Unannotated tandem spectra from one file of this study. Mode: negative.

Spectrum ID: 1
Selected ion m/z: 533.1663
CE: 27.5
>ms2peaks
59.0125, 5
121.0285, 9
138.0312, 47
149.0598, 65
153.0548, 100
175.0392, 78
207.0656, 13
224.0321, 6
329.1028, 63
330.1060, 7
END

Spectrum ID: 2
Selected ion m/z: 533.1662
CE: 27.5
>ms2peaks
121.0284, 85
138.0312, 57
148.0520, 20
149.0598, 15
153.0547, 100
160.0155, 8
175.0392, 97
207.0657, 8
329.1027, 38
533.1666, 18
END

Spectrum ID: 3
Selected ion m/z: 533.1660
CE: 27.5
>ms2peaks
111.0076, 21
139.0027, 50
154.0263, 37
169.0498, 39
193.0135, 19
208.0371, 12
223.0605, 14
299.0559, 25
314.0792, 12
329.1028, 100
END

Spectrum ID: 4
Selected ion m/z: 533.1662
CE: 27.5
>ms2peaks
111.0076, 21
139.0026, 56
154.0262, 42
169.0497, 42
193.0135, 18
208.0371, 12
223.0606, 16
299.0559, 28
314.0794, 12
329.1028, 100
END

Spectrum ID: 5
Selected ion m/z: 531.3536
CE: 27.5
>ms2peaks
59.0125, 100
71.0125, 9
73.0282, 2
85.0282, 5
101.0232, 5
113.0233, 4
161.0446, 4
471.3325, 7
489.3426, 4
END

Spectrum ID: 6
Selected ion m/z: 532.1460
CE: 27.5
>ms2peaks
148.0394, 16
150.0551, 26
160.0157, 47
161.0236, 15
175.0392, 81
194.0451, 34
326.1031, 20
370.0929, 100
371.0961, 13
532.1458, 9
END

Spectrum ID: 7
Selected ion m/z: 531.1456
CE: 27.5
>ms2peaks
78.9577, 25
96.9588, 2
98.9546, 2
152.9949, 5
178.8833, 4
179.8915, 5
180.8992, 7
196.8941, 100
197.8943, 5
531.1456, 5
END

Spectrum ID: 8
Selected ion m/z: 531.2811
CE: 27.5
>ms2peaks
59.0125, 40
71.0126, 25
73.0282, 28
83.0125, 7
101.0232, 17
113.0233, 5
291.1965, 17
309.2072, 12
489.2705, 7
531.2810, 100
END

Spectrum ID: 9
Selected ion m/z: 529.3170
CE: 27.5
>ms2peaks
133.0285, 33
134.0364, 14
135.0442, 62
137.0234, 10
161.0235, 81
179.0342, 22
285.2078, 5
429.2278, 14
447.2387, 9
529.3168, 100
END

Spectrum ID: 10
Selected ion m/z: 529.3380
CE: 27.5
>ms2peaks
59.0125, 100
71.0125, 7
85.0282, 3
101.0232, 4
113.0233, 3
161.0445, 2
293.2120, 6
469.3164, 5
487.3267, 2
END

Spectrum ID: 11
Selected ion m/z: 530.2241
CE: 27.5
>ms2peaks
59.0125, 35
61.9870, 100
71.0126, 3
293.2104, 2
294.2154, 2
END

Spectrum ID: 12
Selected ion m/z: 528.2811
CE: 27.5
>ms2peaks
59.0125, 17
71.0125, 4
101.0232, 2
130.0863, 100
131.0900, 3
468.2599, 2
486.2709, 4
528.2809, 71
END

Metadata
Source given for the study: Portulaca oleracea
MS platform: Q Exactive
Title: Reference metabolome of Portulaca oleracea, several tissues, redundant spectra removed
